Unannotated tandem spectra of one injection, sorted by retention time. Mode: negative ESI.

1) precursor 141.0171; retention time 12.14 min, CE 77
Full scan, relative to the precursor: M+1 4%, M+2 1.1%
m/z	abundance [%]
59.0140	100

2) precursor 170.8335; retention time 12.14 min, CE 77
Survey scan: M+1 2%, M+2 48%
m/z	abundance [%]
94.0475	8
110.9983	10
147.1890	8
170.8334	100

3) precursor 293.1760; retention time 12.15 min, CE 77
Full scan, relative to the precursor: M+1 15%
m/z	abundance [%]
192.1178	13
220.1478	53
221.1552	100
236.1051	53

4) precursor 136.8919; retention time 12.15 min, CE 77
m/z	abundance [%]
49.9719	3
59.0139	4
94.9804	4
99.9260	16
136.8918	100

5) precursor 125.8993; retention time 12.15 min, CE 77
m/z	abundance [%]
40.7507	1
41.5264	1
48.6680	1
69.1697	1
80.7121	1
86.7063	1
125.9000	100

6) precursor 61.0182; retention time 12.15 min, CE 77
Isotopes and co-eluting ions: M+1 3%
m/z	abundance [%]
61.0182	100

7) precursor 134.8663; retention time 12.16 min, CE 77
m/z	abundance [%]
78.1002	1
99.9259	7
134.8657	100

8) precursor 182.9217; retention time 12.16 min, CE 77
m/z	abundance [%]
44.0492	5
68.0020	6
83.0252	100
114.9203	9
135.0859	5
182.9216	25

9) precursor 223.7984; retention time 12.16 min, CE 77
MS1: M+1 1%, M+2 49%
m/z	abundance [%]
123.9023	100
125.8999	93
223.7985	31

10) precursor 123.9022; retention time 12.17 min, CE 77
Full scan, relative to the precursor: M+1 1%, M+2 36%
m/z	abundance [%]
113.8757	1
123.9023	100

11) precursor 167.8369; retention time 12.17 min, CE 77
m/z	abundance [%]
49.9110	2
132.8681	100
167.8365	10

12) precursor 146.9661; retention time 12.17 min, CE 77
m/z	abundance [%]
45.9936	4
61.9885	100

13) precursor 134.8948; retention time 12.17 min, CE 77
m/z	abundance [%]
47.0504	1
99.9260	15
134.8947	100

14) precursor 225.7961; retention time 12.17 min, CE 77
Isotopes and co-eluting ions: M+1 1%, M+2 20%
m/z	abundance [%]
123.9023	25
125.9000	100
127.8976	24
225.7962	25

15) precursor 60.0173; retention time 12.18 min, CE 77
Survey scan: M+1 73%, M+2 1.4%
m/z	abundance [%]
60.0173	100

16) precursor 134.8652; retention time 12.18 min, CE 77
m/z	abundance [%]
99.9260	7
134.8656	100

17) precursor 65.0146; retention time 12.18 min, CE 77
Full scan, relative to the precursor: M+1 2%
m/z	abundance [%]
42.4513	4
65.0147	100

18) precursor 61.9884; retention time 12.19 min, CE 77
m/z	abundance [%]
45.9935	7
61.9885	100

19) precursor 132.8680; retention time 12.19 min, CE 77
m/z	abundance [%]
42.0152	1
60.9108	1
132.8681	100

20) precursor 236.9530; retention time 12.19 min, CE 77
m/z	abundance [%]
76.9699	4
99.9260	37
114.9362	29
116.9287	100
136.8626	5
162.9166	5

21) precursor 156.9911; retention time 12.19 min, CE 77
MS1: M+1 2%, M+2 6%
m/z	abundance [%]
45.9012	8
59.0139	100
112.9227	25

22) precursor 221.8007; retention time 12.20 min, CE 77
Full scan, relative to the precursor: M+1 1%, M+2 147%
m/z	abundance [%]
123.9023	100
221.8009	18

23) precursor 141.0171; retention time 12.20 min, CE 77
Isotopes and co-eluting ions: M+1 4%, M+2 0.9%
m/z	abundance [%]
59.0139	100

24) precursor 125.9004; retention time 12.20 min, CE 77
m/z	abundance [%]
41.3632	1
44.5099	1
46.8873	1
49.4233	1
51.1710	1
55.6231	1
80.7180	1
119.2509	1
125.9000	100

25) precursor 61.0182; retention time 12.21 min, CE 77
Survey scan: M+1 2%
m/z	abundance [%]
61.0182	100

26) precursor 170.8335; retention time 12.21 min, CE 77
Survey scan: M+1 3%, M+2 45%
m/z	abundance [%]
41.2457	6
46.7342	6
49.1397	8
170.8334	100

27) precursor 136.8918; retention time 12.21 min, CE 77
m/z	abundance [%]
76.9699	4
90.9108	3
94.9808	3
99.9260	11
136.8919	100

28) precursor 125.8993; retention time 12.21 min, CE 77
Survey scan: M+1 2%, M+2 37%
m/z	abundance [%]
46.8349	1
56.3691	1
56.9657	1
57.5036	1
58.3509	1
115.1090	1
125.9001	100

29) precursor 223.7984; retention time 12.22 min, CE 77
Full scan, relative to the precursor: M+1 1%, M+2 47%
m/z	abundance [%]
123.9022	100
125.8999	98
134.8655	3
223.7984	33

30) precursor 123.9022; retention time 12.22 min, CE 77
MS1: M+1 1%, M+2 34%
m/z	abundance [%]
76.2942	1
83.3925	1
103.6182	1
114.5140	1
114.7040	1
123.9023	100

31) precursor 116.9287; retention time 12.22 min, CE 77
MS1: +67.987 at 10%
m/z	abundance [%]
73.0297	21
99.0089	2
99.9260	39
116.9286	100

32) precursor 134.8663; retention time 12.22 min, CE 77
m/z	abundance [%]
52.0764	1
99.9261	8
134.8656	100

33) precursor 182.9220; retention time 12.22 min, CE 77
m/z	abundance [%]
49.9566	5
83.0253	100
114.9202	10
182.9217	28

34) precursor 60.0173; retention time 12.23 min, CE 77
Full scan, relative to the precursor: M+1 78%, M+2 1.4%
m/z	abundance [%]
60.0173	100

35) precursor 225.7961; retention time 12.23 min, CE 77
m/z	abundance [%]
123.9022	26
125.9000	100
127.8976	25
225.7965	19

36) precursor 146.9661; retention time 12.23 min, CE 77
m/z	abundance [%]
45.9936	3
61.9885	100

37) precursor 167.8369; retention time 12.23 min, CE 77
m/z	abundance [%]
72.0740	3
115.1499	2
132.8681	100
167.8361	12

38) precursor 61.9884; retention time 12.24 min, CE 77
m/z	abundance [%]
45.9935	7
61.9885	100

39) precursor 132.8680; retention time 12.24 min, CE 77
m/z	abundance [%]
115.0040	1
132.8680	100

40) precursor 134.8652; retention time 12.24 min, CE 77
m/z	abundance [%]
99.9260	6
134.8656	100

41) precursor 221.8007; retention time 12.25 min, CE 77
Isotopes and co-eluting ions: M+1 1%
m/z	abundance [%]
123.9022	100
221.8006	20

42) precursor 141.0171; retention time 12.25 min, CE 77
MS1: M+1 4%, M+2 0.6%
m/z	abundance [%]
59.0139	100

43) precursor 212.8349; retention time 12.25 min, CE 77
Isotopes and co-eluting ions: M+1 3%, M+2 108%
m/z	abundance [%]
77.0008	3
114.9364	100
123.9024	36
212.8354	13

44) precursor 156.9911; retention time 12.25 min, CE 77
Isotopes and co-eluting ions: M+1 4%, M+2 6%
m/z	abundance [%]
51.9878	6
59.0140	100
110.8671	7
112.9230	22

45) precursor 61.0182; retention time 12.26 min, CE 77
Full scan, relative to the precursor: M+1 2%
m/z	abundance [%]
61.0182	100

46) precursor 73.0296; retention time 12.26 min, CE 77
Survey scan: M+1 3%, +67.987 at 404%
m/z	abundance [%]
72.9933	6
73.0296	100

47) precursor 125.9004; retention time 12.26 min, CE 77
m/z	abundance [%]
41.1574	1
57.4053	2
69.4581	2
96.2241	2
101.9024	2
111.3196	1
112.4025	2
125.9000	100

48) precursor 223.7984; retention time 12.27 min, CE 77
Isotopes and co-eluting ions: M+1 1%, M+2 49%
m/z	abundance [%]
123.9022	100
125.9000	95
223.7984	32

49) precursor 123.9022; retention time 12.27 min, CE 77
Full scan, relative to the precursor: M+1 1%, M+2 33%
m/z	abundance [%]
41.0143	1
49.9537	1
66.0348	1
75.9845	1
94.0303	2
123.9022	100

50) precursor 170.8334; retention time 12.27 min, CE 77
m/z	abundance [%]
44.9513	8
50.9672	7
170.8339	100

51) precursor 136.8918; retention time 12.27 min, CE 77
m/z	abundance [%]
42.9065	3
51.0547	3
57.0438	3
99.9258	11
136.8918	100

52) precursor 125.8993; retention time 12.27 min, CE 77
m/z	abundance [%]
102.4844	2
125.9000	100

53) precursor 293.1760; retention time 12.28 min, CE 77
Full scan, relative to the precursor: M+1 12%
m/z	abundance [%]
60.9844	11
219.8596	11
220.1473	44
221.1547	100
236.1060	72
274.8816	19

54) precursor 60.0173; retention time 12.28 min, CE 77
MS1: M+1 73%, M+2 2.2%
m/z	abundance [%]
59.0140	1
60.0173	100

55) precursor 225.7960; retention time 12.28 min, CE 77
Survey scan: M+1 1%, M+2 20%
m/z	abundance [%]
123.9023	24
125.8999	100
127.8974	23
225.7962	15

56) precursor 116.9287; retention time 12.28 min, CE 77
m/z	abundance [%]
43.0648	1
73.0295	15
94.8853	1
99.0086	1
99.9260	39
116.9287	100

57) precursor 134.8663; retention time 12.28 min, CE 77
m/z	abundance [%]
92.0527	1
99.9259	7
107.0502	1
134.8656	100

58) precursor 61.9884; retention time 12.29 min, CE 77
m/z	abundance [%]
45.9935	7
61.9885	100

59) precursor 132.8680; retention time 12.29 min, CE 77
m/z	abundance [%]
52.9025	1
71.0137	1
132.8681	100

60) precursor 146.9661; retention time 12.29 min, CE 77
m/z	abundance [%]
45.9935	4
61.9885	100

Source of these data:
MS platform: Thermo Orbitrap Exploris 240
Run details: run type: blank; material: Bacterial cells
Study: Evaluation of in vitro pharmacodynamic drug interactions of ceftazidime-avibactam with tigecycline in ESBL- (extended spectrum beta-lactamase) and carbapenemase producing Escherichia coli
